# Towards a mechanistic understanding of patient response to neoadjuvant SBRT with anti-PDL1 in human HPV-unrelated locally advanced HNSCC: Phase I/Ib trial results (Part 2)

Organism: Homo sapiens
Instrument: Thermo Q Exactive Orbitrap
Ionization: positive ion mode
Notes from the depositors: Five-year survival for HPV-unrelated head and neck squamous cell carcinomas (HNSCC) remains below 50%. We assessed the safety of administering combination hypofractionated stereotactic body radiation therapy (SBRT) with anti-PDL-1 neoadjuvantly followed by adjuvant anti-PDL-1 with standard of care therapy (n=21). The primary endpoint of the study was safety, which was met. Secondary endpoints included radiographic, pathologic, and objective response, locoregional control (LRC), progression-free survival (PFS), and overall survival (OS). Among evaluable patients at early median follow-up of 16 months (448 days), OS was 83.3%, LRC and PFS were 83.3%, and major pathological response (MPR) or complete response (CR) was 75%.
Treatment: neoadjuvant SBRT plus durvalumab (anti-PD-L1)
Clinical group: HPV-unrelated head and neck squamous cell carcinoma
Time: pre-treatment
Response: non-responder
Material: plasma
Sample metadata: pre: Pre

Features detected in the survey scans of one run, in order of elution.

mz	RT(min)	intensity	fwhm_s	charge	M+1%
120.025	0.91	4.4e4	9	-	-
368.995	0.91	3.8e4	24	-	-
69.070	0.91	3.5e4	13	-	-
359.007	0.91	3.4e4	5	-	-
88.503	0.92	3.4e4	3	-	-
211.131	0.92	3.8e4	2	-	-
181.122	0.93	3.4e4	13	-	-
255.231	0.93	5.3e4	57	-	-
127.086	0.93	2.9e4	5	-	-
137.060	0.93	2.6e4	1	-	-
115.039	0.93	2.3e4	2	-	-
100.039	0.94	5.7e4	56	-	-
143.107	0.94	2.6e4	3	-	-
85.065	0.94	5.2e4	29	-	-
651.087	0.94	2.8e4	3	-	-
190.987	0.94	2.3e4	4	-	-
357.008	0.95	3.1e4	5	-	-
208.039	0.96	2.8e4	3	-	-
140.070	0.96	2.2e4	3	-	-
175.511	0.96	1.6e5	17	-	-
101.011	0.96	3.5e4	5	-	-
112.520	0.97	5.7e4	4	-	-
195.088	0.97	2.5e4	3	-	-
201.972	0.97	2.3e4	3	-	-
303.023	0.97	2.2e4	3	-	-
101.509	0.98	6.6e4	54	-	-
122.060	0.98	3.6e4	27	-	-
355.024	0.98	1.5e5	34	-	-
373.015	0.98	9.1e4	37	-	-
70.065	0.98	6.0e4	22	-	-
434.991	0.98	5.7e4	9	-	-
477.103	0.98	5.0e4	9	-	-
127.972	0.98	4.9e4	49	-	-
148.060	0.98	4.4e4	36	-	-
289.980	0.98	3.1e4	3	-	-
238.952	0.98	3.0e4	5	-	-
250.147	0.98	3.0e4	5	-	-
227.200	0.98	2.5e4	8	-	-
88.039	0.99	1.2e5	31	-	-
120.025	0.99	3.5e4	2	-	-
